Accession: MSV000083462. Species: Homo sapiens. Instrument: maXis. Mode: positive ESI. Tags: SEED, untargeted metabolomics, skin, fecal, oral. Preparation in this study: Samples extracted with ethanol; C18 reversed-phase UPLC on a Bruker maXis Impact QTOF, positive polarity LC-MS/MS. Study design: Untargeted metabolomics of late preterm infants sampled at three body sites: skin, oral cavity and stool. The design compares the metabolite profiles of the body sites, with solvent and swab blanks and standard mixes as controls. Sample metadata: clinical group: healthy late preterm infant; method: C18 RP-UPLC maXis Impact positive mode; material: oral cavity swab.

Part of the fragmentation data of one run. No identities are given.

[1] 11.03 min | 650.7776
mz = { 174.0710, 249.0614, 337.1035, 648.1085, 648.4430, 648.7783, 649.1119 };
rel = { 337, 328, 645, 8262, 10000, 6152, 2362 };

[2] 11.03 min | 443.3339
mz = { 105.0342, 177.0320, 179.0664, 259.0346, 287.0922, 315.0967, 333.1089, 343.1618, 389.1703, 441.3097, 443.3335 };
rel = { 578, 464, 1566, 837, 437, 1420, 950, 497, 1879, 508, 10000 };

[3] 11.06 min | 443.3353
mz = { 179.0680, 259.0328, 277.0467, 287.0999, 315.0963, 333.1024, 343.1587, 345.1768, 389.1674, 390.1764, 441.3187, 443.3335 };
rel = { 1203, 1461, 518, 421, 1866, 987, 545, 491, 1969, 647, 512, 10000 };

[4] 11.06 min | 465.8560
mz = { 109.1020, 152.9961, 180.9889, 209.0826, 242.2834, 463.3028 };
rel = { 1931, 1931, 10000, 2104, 2203, 2104 };

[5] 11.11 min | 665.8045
mz = { 115.0765, 117.0920, 157.1024, 174.0720, 175.0689, 175.1337, 185.1169, 203.0921, 233.1739, 261.1363, 307.0993, 313.2017, 331.2092, 351.2219, 371.2405, 387.2359, 389.2522, 409.2677, 429.2858, 438.2862, 445.2837, 447.2930, 466.3014, 467.3136, 496.3329, 503.3181, 505.3308, 506.3386, 525.3498, 554.3729, 561.3668, 562.3646, 563.3793, 619.4117, 621.4259 };
rel = { 3940, 7861, 6079, 5435, 3164, 9185, 3674, 3806, 5796, 4224, 3333, 4773, 4243, 3145, 3789, 4431, 9756, 4792, 3333, 9053, 2859, 9355, 4016, 6343, 4829, 6797, 10000, 4260, 4961, 3296, 4641, 3069, 8994, 3164, 8540 };

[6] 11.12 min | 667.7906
mz = { 99.0807, 115.0763, 117.0928, 174.0703, 175.1317, 203.0921, 261.1346, 313.1960, 331.2021, 371.2400, 380.2479, 387.2305, 389.2492, 409.2658, 409.7704, 423.1871, 429.2800, 437.2755, 438.2829, 438.7937, 445.2746, 447.2915, 467.3098, 467.8110, 496.8342, 503.3166, 505.3341, 506.3387, 525.3472, 554.8769, 563.3752, 564.3815, 619.4042, 621.4167, 622.4232, 667.7907 };
rel = { 401, 455, 652, 500, 450, 444, 430, 547, 373, 497, 612, 441, 673, 907, 369, 336, 385, 352, 635, 464, 519, 1121, 970, 733, 448, 514, 897, 360, 504, 392, 979, 341, 359, 1168, 362, 10000 };

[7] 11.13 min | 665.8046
mz = { 115.0756, 117.0902, 157.1230, 174.0704, 175.1325, 186.1249, 232.1132, 233.1770, 313.2007, 331.2095, 342.2189, 371.2408, 380.2473, 387.2372, 389.2502, 390.2508, 409.2685, 409.7734, 438.2867, 445.2783, 447.2944, 448.2896, 467.3110, 467.8112, 496.3270, 496.8323, 503.3194, 505.3356, 506.3402, 525.3503, 554.3685, 561.3560, 563.3766, 619.4067, 621.4206, 622.4188 };
rel = { 5645, 6260, 2522, 3008, 3577, 2644, 3560, 2683, 2834, 2284, 2607, 3025, 6860, 2379, 8628, 2302, 6157, 2844, 5615, 3567, 8979, 3340, 8584, 2568, 4929, 2637, 3445, 10000, 3083, 3379, 2379, 3320, 8784, 2874, 7451, 2427 };

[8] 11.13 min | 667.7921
mz = { 115.0763, 117.0910, 174.0711, 175.1336, 186.1232, 232.1141, 261.1331, 313.2002, 331.2068, 351.2254, 371.2409, 380.2449, 387.2359, 389.2523, 409.2667, 409.7653, 429.2814, 437.2822, 438.2853, 438.7968, 445.2789, 447.2905, 467.3079, 467.8148, 496.3272, 496.8321, 503.3202, 505.3339, 525.3478, 525.8517, 539.2709, 554.3701, 563.3785, 621.4182, 622.4200, 667.7906 };
rel = { 468, 657, 452, 620, 435, 433, 365, 460, 458, 275, 404, 491, 276, 666, 778, 288, 275, 312, 861, 369, 364, 1028, 856, 277, 345, 326, 320, 868, 414, 327, 294, 404, 999, 1060, 403, 10000 };

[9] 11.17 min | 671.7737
mz = { 99.0824, 117.0900, 155.0779, 174.0710, 175.0701, 203.0914, 207.0168, 209.0315, 232.1110, 233.1122, 247.0457, 249.0616, 251.0589, 261.1353, 290.1547, 305.0896, 307.1026, 365.1467, 389.2513, 423.1876, 447.2955, 481.2324, 483.2295, 505.3335, 539.2736, 540.2703, 563.3834, 597.3032, 621.4200, 655.3523, 667.4541, 667.7917, 668.1249, 668.4606, 668.7943, 669.1284 };
rel = { 729, 496, 452, 1223, 609, 1136, 356, 690, 1110, 884, 815, 1289, 699, 1083, 766, 457, 1414, 955, 412, 1014, 788, 884, 557, 764, 862, 501, 648, 479, 1028, 511, 484, 1586, 10000, 9014, 4041, 1326 };

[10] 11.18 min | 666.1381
mz = { 99.0816, 115.0750, 117.0909, 157.1033, 157.1231, 175.1323, 186.1241, 232.1132, 233.1756, 313.2002, 331.2083, 342.2213, 351.2216, 371.2396, 380.2461, 380.7483, 389.2505, 409.2655, 409.7679, 429.2816, 438.2880, 438.7894, 447.2924, 448.2972, 467.3083, 467.8070, 496.3296, 496.8348, 503.3205, 505.3335, 525.3517, 525.8534, 563.3775, 564.3790, 621.4168, 622.4197 };
rel = { 2534, 3433, 8584, 3162, 2568, 4673, 4832, 2231, 3206, 3384, 3252, 2424, 2328, 3164, 5454, 2722, 9438, 6558, 3113, 2710, 8164, 3042, 10000, 2844, 7456, 2666, 5229, 3284, 2350, 7832, 5405, 2429, 8896, 2231, 8076, 2485 };

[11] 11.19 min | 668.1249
mz = { 99.0819, 117.0909, 157.1222, 174.0703, 175.1328, 186.1232, 203.0925, 232.1122, 233.1752, 313.1984, 331.2075, 351.2244, 371.2400, 380.2455, 380.7466, 389.2520, 409.2670, 409.7691, 429.2866, 438.2873, 438.7888, 447.2927, 448.2990, 467.3089, 467.8085, 496.3292, 496.8329, 505.3347, 525.3517, 525.8513, 554.3708, 563.3740, 564.3759, 621.4175, 622.4183, 668.1250 };
rel = { 371, 915, 323, 384, 606, 422, 320, 438, 429, 595, 400, 555, 609, 836, 497, 1331, 1162, 514, 338, 1193, 541, 1419, 341, 917, 568, 727, 525, 1327, 561, 371, 456, 1180, 437, 1424, 478, 10000 };

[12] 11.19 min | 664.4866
mz = { 99.0808, 115.0748, 117.0914, 157.1033, 157.1238, 175.1327, 186.1239, 203.0926, 233.1746, 313.1974, 331.2071, 351.2253, 371.2416, 380.2438, 380.7459, 389.2504, 409.2666, 409.7673, 429.2827, 438.2899, 438.7922, 447.2916, 448.2942, 467.3098, 467.8093, 496.3297, 496.8344, 505.3337, 506.3410, 525.3496, 525.8542, 554.3714, 563.3765, 564.3811, 621.4163, 622.4199 };
rel = { 1970, 2321, 6167, 2112, 2603, 4434, 3037, 2031, 3218, 3220, 2942, 3467, 2018, 4634, 1631, 7954, 7080, 3396, 2166, 5679, 3345, 10000, 1819, 5249, 3218, 6392, 3303, 8091, 2754, 3096, 2217, 2046, 8335, 2773, 7109, 2466 };

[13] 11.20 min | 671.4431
mz = { 174.0710, 203.0928, 209.0305, 232.1116, 249.0619, 261.1355, 307.1049, 365.1407, 423.1904, 505.3349, 539.2696, 621.4173, 667.4551, 667.7907, 668.1257, 668.4608, 668.7932, 669.1278 };
rel = { 558, 521, 349, 351, 393, 387, 491, 401, 435, 411, 390, 597, 631, 7236, 10000, 5503, 1946, 474 };

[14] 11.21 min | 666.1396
mz = { 99.0810, 115.0754, 117.0917, 157.1043, 157.1212, 175.1333, 186.1238, 232.1143, 233.1746, 313.1977, 331.2107, 351.2285, 371.2398, 380.2454, 380.7475, 389.2506, 409.2685, 409.7688, 438.2882, 438.7910, 447.2928, 448.2960, 467.3087, 467.8139, 496.3329, 496.8313, 505.3346, 506.3361, 525.3531, 525.8552, 554.3700, 563.3784, 564.3780, 583.3929, 621.4201, 622.4272 };
rel = { 2412, 1930, 6470, 2247, 1737, 4343, 2262, 1849, 2456, 3938, 2271, 2639, 1678, 5024, 2158, 6826, 6470, 2820, 6089, 3357, 10000, 1956, 5469, 3076, 3743, 2642, 7202, 3306, 3701, 2216, 2086, 6509, 1979, 1938, 8179, 2522 };

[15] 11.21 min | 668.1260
mz = { 99.0820, 117.0910, 157.1035, 157.1217, 174.0724, 175.1331, 186.1244, 233.1739, 313.1977, 331.2114, 351.2249, 371.2404, 380.2444, 380.7458, 389.2508, 390.2531, 409.2678, 409.7693, 438.2887, 438.7900, 447.2927, 448.2962, 467.3104, 467.8105, 496.3313, 496.8320, 505.3351, 506.3370, 525.3531, 554.3715, 554.8731, 563.3759, 564.3812, 621.4177, 622.4213, 668.1253 };
rel = { 304, 833, 301, 339, 395, 574, 593, 389, 484, 498, 501, 428, 809, 370, 1090, 293, 983, 443, 1145, 612, 1497, 405, 1063, 474, 703, 521, 1275, 421, 584, 398, 360, 1102, 387, 1092, 516, 10000 };

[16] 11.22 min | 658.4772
mz = { 99.0801, 108.0863, 117.0915, 157.1022, 157.1215, 175.1331, 186.1237, 233.1735, 313.1994, 331.2091, 342.2189, 351.2270, 371.2408, 380.2470, 389.2503, 409.2667, 409.7694, 429.2852, 438.2895, 438.7899, 447.2928, 448.2944, 466.3044, 467.3097, 467.8069, 496.3309, 496.8320, 505.3346, 506.3392, 525.3522, 525.8569, 561.3559, 563.3772, 564.3791, 621.4186, 622.4253 };
rel = { 1733, 3667, 7646, 2920, 2688, 5317, 3850, 4001, 2920, 2269, 1782, 2445, 2220, 6133, 7256, 7061, 3247, 2129, 10000, 3760, 7837, 2566, 1709, 6987, 2756, 4453, 3376, 6665, 2457, 2932, 2408, 1904, 5640, 2129, 4429, 1976 };

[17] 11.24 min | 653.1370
mz = { 59.0532, 81.0318, 87.0452, 97.0655, 99.0815, 101.0950, 108.0861, 115.0762, 117.0910, 137.1072, 157.1217, 166.1291, 174.0643, 175.1322, 186.1259, 195.1486, 215.1661, 233.1754, 251.1870, 291.2154, 313.1966, 331.2090, 337.1045, 338.1079, 367.2751, 389.2492, 445.2777, 447.2939, 448.2864, 487.3292, 505.3337, 506.3352, 563.3785, 564.3808, 621.4117, 622.4229 };
rel = { 616, 616, 2542, 531, 1285, 341, 4807, 2117, 5508, 2125, 2646, 2234, 337, 3311, 1050, 1265, 358, 2065, 405, 902, 725, 835, 10000, 1644, 413, 1337, 346, 2294, 518, 518, 1864, 413, 2053, 455, 1821, 708 };

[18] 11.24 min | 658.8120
mz = { 81.0335, 87.0454, 99.0812, 115.0744, 117.0911, 157.1044, 157.1212, 175.1326, 186.1255, 233.1751, 313.1972, 331.2092, 342.2182, 351.2277, 371.2427, 380.2474, 389.2512, 390.2511, 409.2651, 409.7674, 438.2885, 438.7910, 447.2903, 448.2969, 467.3091, 467.8086, 496.3289, 496.8304, 505.3329, 506.3366, 525.3514, 525.8506, 563.3756, 564.3792, 621.4212, 622.4183 };
rel = { 2008, 2246, 3530, 2217, 10000, 2686, 4106, 7031, 3049, 3921, 3477, 2139, 2240, 3416, 2632, 6416, 7588, 2091, 6685, 2228, 7363, 3542, 9434, 2502, 7861, 4397, 6978, 2389, 6543, 2437, 3660, 2971, 5830, 2122, 6162, 2448 };

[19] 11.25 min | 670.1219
mz = { 667.4559, 667.7905, 668.1254, 668.4617 };
rel = { 8271, 10000, 6333, 2659 };

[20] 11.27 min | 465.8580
mz = { 115.9639, 180.9890, 189.0051, 463.3063 };
rel = { 2341, 10000, 2314, 3086 };

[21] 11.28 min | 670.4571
mz = { 667.4564, 667.7902, 668.1252, 668.4611, 668.7971 };
rel = { 9404, 10000, 6885, 3054, 986 };

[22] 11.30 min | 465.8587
mz = { 95.0836, 152.9937, 180.9896, 185.0110, 189.0047, 199.0001, 463.2978 };
rel = { 2203, 2534, 10000, 2231, 2314, 2122, 2177 };

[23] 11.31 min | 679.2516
mz = { 117.0914, 174.0718, 233.1756, 313.2009, 337.1046, 338.1074, 365.1350, 366.1385, 389.2498, 447.2935, 563.3820, 676.7844, 677.1287, 677.4525 };
rel = { 622, 314, 366, 384, 4321, 787, 10000, 2231, 340, 349, 465, 854, 1046, 593 };

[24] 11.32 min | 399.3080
mz = { 115.9640, 116.9734, 117.9595, 147.1167, 191.1443, 248.0763, 264.1021, 278.0803, 324.6536, 344.6616, 352.6762, 353.1824, 353.6785, 399.3080 };
rel = { 1396, 605, 513, 450, 667, 555, 446, 475, 321, 567, 2339, 605, 371, 10000 };

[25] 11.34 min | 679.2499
mz = { 115.0781, 117.0908, 157.1224, 174.0726, 175.1320, 261.1366, 290.1591, 337.1044, 338.1035, 365.1349, 366.1426, 387.2318, 408.2592, 409.2646, 438.2786, 445.2815, 447.2939, 466.3006, 481.2302, 495.2698, 503.3223, 505.3338, 525.3558, 551.3365, 561.3669, 563.3835, 607.3938, 676.7902, 677.1240, 677.4683 };
rel = { 478, 527, 602, 349, 478, 345, 436, 5400, 909, 10000, 1582, 673, 361, 353, 357, 390, 573, 328, 320, 569, 635, 490, 374, 818, 366, 320, 449, 2578, 1644, 859 };

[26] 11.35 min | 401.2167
mz = { 115.9633, 116.9727, 117.9605, 133.9735, 135.9705, 191.1427, 248.0702, 250.0638, 264.1033, 291.0807, 352.6796, 353.1795, 353.6765, 354.1786, 395.9463, 399.3076 };
rel = { 1677, 1041, 886, 692, 454, 731, 1257, 493, 1295, 581, 3748, 1500, 2686, 825, 421, 10000 };

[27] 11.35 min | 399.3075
mz = { 115.9633, 117.9603, 118.9673, 191.1434, 248.0745, 264.1043, 352.6807, 353.1816, 353.6730, 397.2953, 399.3082 };
rel = { 1016, 364, 330, 334, 766, 326, 2976, 694, 360, 648, 10000 };

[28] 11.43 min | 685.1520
mz = { 99.0810, 115.0750, 117.0919, 157.1210, 175.1327, 186.1248, 233.1722, 313.1989, 331.2085, 371.2410, 380.2474, 380.7448, 387.2398, 389.2509, 409.2666, 409.7679, 438.2859, 438.7899, 445.2772, 447.2950, 467.3082, 467.8055, 496.3290, 503.3191, 505.3302, 506.3393, 525.3492, 525.8575, 554.3754, 563.3810, 564.3817, 619.4064, 621.4139, 622.4212, 679.4595, 680.4597 };
rel = { 3545, 3701, 5386, 2610, 4519, 3311, 3389, 2444, 2688, 3516, 3982, 3086, 2103, 7178, 8608, 2551, 7690, 3740, 2864, 10000, 7847, 2649, 5640, 2444, 6787, 3875, 5327, 2747, 3350, 7109, 2385, 2064, 8774, 2405, 9097, 2571 };

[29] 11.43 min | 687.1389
mz = { 87.0447, 117.0914, 155.0796, 157.1053, 157.1227, 175.1340, 186.1255, 233.1720, 313.1988, 331.2064, 351.2255, 371.2405, 380.2484, 387.2347, 389.2505, 409.2654, 409.7685, 437.2829, 438.2876, 438.7923, 445.2818, 447.2922, 448.2961, 467.3101, 467.8126, 496.3289, 496.8316, 505.3354, 525.3508, 563.3741, 564.3864, 583.4039, 621.4196, 679.4622, 680.4597, 687.1392 };
rel = { 280, 734, 350, 280, 385, 322, 315, 450, 412, 378, 423, 300, 503, 320, 731, 750, 287, 354, 822, 395, 273, 1069, 269, 697, 390, 781, 429, 1029, 530, 692, 272, 365, 673, 963, 393, 10000 };

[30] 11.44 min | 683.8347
mz = { 99.0804, 115.0754, 117.0910, 157.1216, 175.1348, 186.1238, 215.1474, 233.1740, 313.2005, 331.2108, 338.1075, 351.2258, 365.1370, 366.1411, 380.2481, 389.2495, 409.2659, 409.7685, 438.2881, 438.7887, 445.2765, 447.2917, 467.3111, 467.8127, 496.3346, 496.8313, 503.3206, 505.3342, 525.3561, 525.8547, 554.3741, 563.3754, 583.8951, 621.4199, 679.4591, 680.4598 };
rel = { 2206, 3677, 7715, 2546, 4675, 5078, 2036, 2571, 3777, 2299, 2839, 2639, 3398, 3630, 3809, 8413, 8945, 3003, 5898, 2507, 2067, 10000, 6616, 3491, 3777, 1912, 2461, 6021, 4868, 2515, 3848, 7700, 1919, 6665, 8521, 3398 };

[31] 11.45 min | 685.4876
mz = { 99.0813, 115.0748, 117.0916, 157.1045, 157.1207, 175.1320, 186.1232, 233.1739, 313.1974, 331.2086, 351.2263, 371.2383, 380.2460, 389.2510, 409.2667, 409.7680, 438.2867, 438.7904, 447.2916, 448.2977, 467.3085, 467.8101, 496.3294, 496.8305, 505.3367, 506.3400, 525.3535, 525.8519, 554.3780, 563.3740, 564.3776, 619.3969, 621.4171, 622.4248, 679.4605, 680.4645 };
rel = { 3357, 3894, 6597, 3240, 3235, 4507, 3093, 3730, 3518, 3125, 3726, 2479, 5269, 7231, 5293, 3184, 7461, 4119, 10000, 2822, 6797, 4829, 7251, 3679, 8218, 2769, 2544, 2603, 2454, 6709, 2260, 2034, 7793, 3247, 9839, 3293 };

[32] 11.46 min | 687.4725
mz = { 117.0916, 157.1040, 157.1205, 175.1319, 186.1235, 233.1734, 313.1993, 331.2074, 351.2253, 371.2407, 380.2467, 389.2496, 390.2536, 409.2671, 409.7675, 437.2795, 438.2883, 438.7943, 447.2909, 467.3065, 467.8082, 496.3314, 496.8361, 505.3359, 525.3499, 525.8554, 554.3729, 563.3765, 564.3872, 583.3957, 621.4193, 622.4202, 679.4600, 680.4625, 687.4730 };
rel = { 1090, 346, 311, 760, 574, 482, 552, 545, 433, 475, 795, 1085, 341, 1017, 543, 312, 1280, 621, 1370, 1205, 705, 890, 503, 1382, 777, 488, 399, 1100, 333, 324, 1252, 387, 1370, 439, 10000 };

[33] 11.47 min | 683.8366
mz = { 117.0915, 157.1080, 157.1212, 175.1334, 186.1248, 233.1711, 313.1962, 351.2244, 365.1355, 371.2406, 380.2455, 380.7500, 389.2508, 390.2563, 409.2660, 409.7699, 429.2807, 438.2893, 438.7882, 445.2759, 447.2904, 448.2996, 467.3105, 467.8117, 496.3300, 496.8347, 505.3346, 525.3565, 525.8538, 554.3695, 563.3745, 564.3770, 621.4192, 622.4217, 679.4622, 680.4595 };
rel = { 6270, 2827, 4548, 7471, 3198, 2379, 2700, 3281, 2429, 2473, 7749, 2485, 6084, 2404, 7705, 5039, 2649, 7534, 3425, 2485, 10000, 2529, 6006, 3098, 5596, 3035, 9058, 3376, 2820, 3186, 6367, 2720, 9414, 3250, 7837, 2998 };

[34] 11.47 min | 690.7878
mz = { 174.0716, 203.0937, 232.1108, 249.0590, 307.1046, 563.3769, 679.4639, 686.8048, 687.1379, 687.4730, 687.8079, 688.1385, 688.4736 };
rel = { 396, 637, 365, 341, 374, 409, 368, 1104, 10000, 8916, 6426, 2581, 685 };

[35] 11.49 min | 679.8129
mz = { 99.0814, 108.0867, 115.0759, 117.0907, 157.1220, 175.1335, 186.1230, 233.1733, 313.1982, 331.2085, 337.1041, 338.1089, 365.1361, 366.1398, 371.2387, 380.2432, 389.2508, 409.2659, 409.7686, 438.2871, 438.7910, 447.2932, 448.2957, 467.3069, 467.8123, 496.3332, 505.3345, 525.3481, 554.3765, 554.8747, 563.3748, 621.4194, 622.4216, 676.7827, 677.1240, 677.4515 };
rel = { 1262, 970, 1477, 3408, 1396, 3225, 1500, 1765, 1803, 1437, 4712, 1014, 10000, 2283, 1198, 2047, 3811, 2927, 1362, 2629, 1692, 3718, 1071, 3025, 1661, 2537, 2532, 1561, 1602, 1320, 3027, 3127, 970, 1306, 1709, 1097 };

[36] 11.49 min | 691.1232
mz = { 155.0792, 174.0724, 175.0696, 191.0215, 203.0921, 209.0314, 232.1140, 249.0612, 261.1328, 262.1364, 290.1560, 365.1461, 423.1949, 481.2270, 505.3377, 539.2692, 563.3806, 597.3128, 621.4169, 679.4645, 687.1417, 687.4730, 687.8092, 688.1418, 688.4768 };
rel = { 540, 976, 443, 322, 626, 410, 756, 622, 521, 368, 338, 530, 340, 425, 496, 580, 518, 533, 372, 449, 1189, 10000, 8496, 3838, 1146 };

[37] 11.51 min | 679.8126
mz = { 87.0467, 99.0803, 115.0752, 117.0915, 157.1037, 157.1224, 175.1318, 186.1239, 233.1729, 313.1989, 331.2092, 337.1035, 338.1058, 342.2216, 351.2285, 365.1352, 366.1370, 371.2379, 380.2479, 389.2491, 409.2690, 409.7687, 438.2869, 438.7894, 447.2929, 467.3076, 467.8091, 496.3317, 496.8314, 505.3333, 506.3368, 525.3506, 554.3742, 563.3779, 564.3775, 621.4179 };
rel = { 1151, 1589, 1927, 4512, 1361, 1899, 3628, 2942, 1716, 1161, 1375, 5342, 1171, 1209, 1675, 10000, 2366, 1520, 2881, 4680, 3015, 1837, 4077, 2260, 5557, 3699, 1268, 2881, 1654, 3799, 1195, 1735, 1620, 3633, 1412, 3848 };

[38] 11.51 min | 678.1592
mz = { 87.0458, 99.0818, 108.0872, 115.0766, 117.0910, 157.1030, 175.1334, 186.1240, 233.1747, 313.1956, 331.2103, 337.1039, 338.1109, 351.2246, 365.1346, 366.1397, 371.2401, 380.2459, 389.2503, 409.2669, 409.7669, 429.2791, 438.2882, 447.2939, 467.3106, 467.8092, 496.3337, 496.8364, 505.3327, 506.3375, 525.3480, 563.3763, 564.3765, 574.3890, 583.3915, 621.4172 };
rel = { 902, 1035, 909, 958, 2578, 1167, 2539, 968, 1432, 1052, 1417, 5205, 1080, 864, 10000, 2000, 1111, 2250, 3071, 3184, 1024, 812, 2197, 2695, 2800, 920, 2302, 906, 2229, 847, 1964, 2188, 812, 794, 1177, 1487 };

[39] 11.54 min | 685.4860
mz = { 99.0813, 117.0915, 157.1047, 157.1214, 175.1324, 186.1238, 233.1736, 313.1965, 331.2080, 351.2246, 371.2408, 380.2466, 380.7461, 389.2501, 390.2532, 409.2659, 409.7684, 438.2885, 438.7902, 447.2925, 448.2940, 467.3082, 467.8076, 496.3315, 496.8317, 505.3336, 506.3395, 525.3548, 525.8521, 554.3737, 554.8715, 563.3774, 621.4183, 622.4233, 679.4595, 680.4627 };
rel = { 3098, 7319, 2458, 3208, 5840, 3499, 2812, 2847, 2415, 3809, 2883, 6099, 2321, 8296, 2358, 6948, 3276, 8589, 4363, 10000, 3125, 8213, 4229, 5830, 3403, 9746, 2981, 4749, 3687, 3484, 2290, 7290, 9170, 2399, 9419, 3521 };

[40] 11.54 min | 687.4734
mz = { 99.0816, 117.0915, 157.1034, 157.1207, 175.1323, 186.1244, 233.1734, 313.1965, 331.2095, 351.2259, 371.2401, 380.2450, 380.7474, 389.2504, 409.2674, 409.7660, 438.2881, 438.7901, 447.2911, 448.2957, 467.3089, 467.8113, 496.3300, 496.8307, 505.3345, 506.3430, 525.3519, 525.8543, 554.3666, 563.3763, 564.3818, 621.4178, 622.4220, 679.4605, 680.4650, 687.4720 };
rel = { 429, 1064, 421, 363, 617, 589, 371, 440, 322, 489, 336, 920, 370, 1098, 1303, 406, 1328, 769, 1326, 384, 1183, 596, 795, 575, 1277, 356, 664, 414, 499, 1225, 397, 1078, 370, 1325, 484, 10000 };
